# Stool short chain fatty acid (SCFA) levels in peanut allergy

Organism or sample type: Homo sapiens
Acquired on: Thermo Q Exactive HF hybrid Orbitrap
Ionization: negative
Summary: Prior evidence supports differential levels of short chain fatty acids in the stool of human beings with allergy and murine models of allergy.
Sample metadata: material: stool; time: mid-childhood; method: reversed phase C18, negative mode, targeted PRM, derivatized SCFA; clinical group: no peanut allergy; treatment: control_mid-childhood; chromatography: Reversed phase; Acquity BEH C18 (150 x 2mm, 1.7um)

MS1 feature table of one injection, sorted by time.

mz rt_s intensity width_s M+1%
260.090 530 3.3e4 17 -
344.111 530 2.9e4 2 -
321.132 530 2.6e4 4 -
185.067 530 2.5e4 3 -
223.798 531 3.6e4 10 -
239.903 531 3.0e4 10 -
187.006 531 2.1e4 5 -
206.972 532 2.9e4 5 -
175.051 532 2.8e4 6 -
180.923 532 3.8e4 3 -
197.807 532 3.7e4 3 -
227.894 532 2.9e4 6 -
163.025 532 3.6e4 5 -
358.127 532 3.3e4 3 -
326.101 532 3.2e4 4 -
281.090 532 3.1e4 3 -
357.143 532 3.0e4 4 -
350.137 532 2.8e4 3 -
300.110 532 2.7e4 6 -
229.109 532 2.6e4 5 -
290.101 532 2.5e4 6 -
277.095 532 3.1e4 7 -
209.058 532 2.7e4 2 -
367.128 532 2.6e4 3 -
154.918 532 2.2e4 3 -
205.937 533 4.4e4 5 -
260.916 533 4.0e4 10 -
212.834 533 2.7e4 5 -
151.025 534 2.4e4 5 -
191.946 534 2.3e4 3 -
217.050 534 2.2e4 2 -
180.957 534 2.1e4 3 -
172.072 534 2.8e4 1 -
174.030 534 3.8e4 2 -
269.090 534 2.5e4 3 -
180.052 535 3.1e4 5 -
198.041 535 3.1e4 3 -
295.131 535 2.9e4 8 -
238.932 535 2.5e4 11 -
202.081 535 2.1e4 3 -
